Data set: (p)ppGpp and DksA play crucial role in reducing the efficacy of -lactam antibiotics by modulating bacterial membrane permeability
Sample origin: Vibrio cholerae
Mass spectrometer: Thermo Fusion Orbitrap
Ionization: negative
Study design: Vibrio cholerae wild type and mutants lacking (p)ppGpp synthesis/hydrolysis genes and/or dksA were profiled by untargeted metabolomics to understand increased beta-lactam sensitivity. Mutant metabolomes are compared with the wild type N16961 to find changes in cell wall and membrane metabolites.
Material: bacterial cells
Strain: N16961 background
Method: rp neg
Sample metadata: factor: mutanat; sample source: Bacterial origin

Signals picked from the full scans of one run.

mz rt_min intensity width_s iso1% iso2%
173.118 4.00 6.1e3 42 - -
91.054 4.00 3.3e3 11 - -
900.158 4.03 2.0e4 12 34 -
449.575 4.03 7.5e3 11 - -
199.887 4.03 4.5e3 53 - -
139.004 4.03 4.4e3 9 - -
139.040 4.03 4.1e3 25 - -
141.019 4.03 3.2e3 19 - -
343.906 4.03 2.8e3 23 - -
243.899 4.06 2.7e4 28 - -
197.808 4.06 2.4e4 30 - -
360.142 4.06 2.3e4 7 - -
332.147 4.06 1.5e4 5 - -
91.014 4.06 1.1e4 19 - -
575.600 4.06 9.6e3 9 - -
245.895 4.06 9.5e3 28 - -
931.087 4.06 7.6e3 14 - -
179.035 4.06 4.7e3 57 - -
492.806 4.06 4.4e3 12 - -
153.900 4.06 4.1e3 113 - -
246.864 4.06 3.8e3 19 - -
291.884 4.06 3.8e3 19 - -
155.035 4.06 3.6e3 18 - -
158.046 4.06 3.1e3 11 - -
478.114 4.09 1.0e4 12 - -
187.109 4.09 5.3e3 11 - -
922.140 4.09 5.1e3 14 - -
511.792 4.09 4.9e3 14 - -
511.853 4.09 4.4e3 21 - -
311.944 4.09 4.2e3 9 - -
216.051 4.09 4.0e3 9 - -
172.832 4.09 3.9e3 16 - -
85.029 4.09 3.8e3 11 - -
531.884 4.09 3.5e3 14 - -
204.957 4.09 3.4e3 16 - -
111.009 4.09 2.5e3 11 - -
335.891 4.12 1.9e4 269 - -
90.995 4.12 1.3e4 21 - -
263.956 4.12 4.0e3 16 - -
324.943 4.12 3.9e3 16 - -
181.947 4.12 3.9e3 12 - -
196.944 4.12 3.7e3 32 - -
420.869 4.12 3.0e3 9 - -
374.087 4.15 3.0e4 9 - -
146.923 4.15 2.3e4 99 - -
502.632 4.15 2.2e4 12 - -
91.235 4.15 6.0e3 28 - -
365.889 4.15 5.5e3 16 - -
207.976 4.15 4.8e3 53 - -
160.844 4.15 4.3e3 57 - -
155.866 4.15 3.9e3 18 - -
241.892 4.15 3.2e3 16 - -
92.008 4.18 1.1e4 425 - -
83.050 4.18 8.2e3 7 - -
114.990 4.18 6.9e3 16 - -
375.844 4.18 3.8e3 25 - -
309.856 4.18 3.5e3 18 - -
147.970 4.18 3.5e3 27 - -
385.868 4.18 3.3e3 9 - -
259.023 4.18 3.1e3 12 - -
213.873 4.18 2.9e3 14 - -
560.145 4.21 2.1e4 9 66 -
90.993 4.21 1.7e4 48 - -
99.045 4.21 9.3e3 39 - -
264.935 4.21 4.2e3 30 - -
142.975 4.21 3.2e3 30 - -
615.112 4.24 8.8e3 11 - -
185.046 4.24 7.5e3 19 - -
174.829 4.24 4.4e3 28 - -
261.813 4.24 4.1e3 34 - -
418.916 4.24 3.9e3 18 - -
330.899 4.24 3.7e3 14 - -
203.844 4.24 3.2e3 21 - -
199.007 4.27 6.2e3 11 - -
258.819 4.27 5.9e3 66 - -
599.647 4.27 4.8e3 27 - -
312.069 4.27 4.4e3 11 - -
222.950 4.27 4.1e3 48 - -
112.040 4.27 3.4e3 9 - -
91.015 4.30 6.6e3 9 - -
190.018 4.30 6.1e3 73 - -
633.111 4.33 2.7e4 9 - -
628.637 4.33 2.6e4 7 - -
623.624 4.33 2.1e4 5 - -
442.053 4.33 1.9e4 19 33 -
315.833 4.33 1.8e4 90 - -
625.628 4.33 1.5e4 7 - -
317.831 4.33 1.3e4 144 - -
607.643 4.33 1.1e4 7 51 -
629.138 4.33 9.7e3 12 - -
649.144 4.33 9.4e3 9 - -
284.838 4.33 6.0e3 11 - -
68.996 4.33 4.7e3 23 - -
134.988 4.33 4.5e3 12 - -
319.828 4.33 4.1e3 12 - -
159.879 4.36 5.2e3 152 - -
244.986 4.36 3.1e3 25 - -
316.152 4.39 2.5e4 7 - -
242.067 4.39 1.7e4 5 - -
671.149 4.39 1.4e4 7 - -
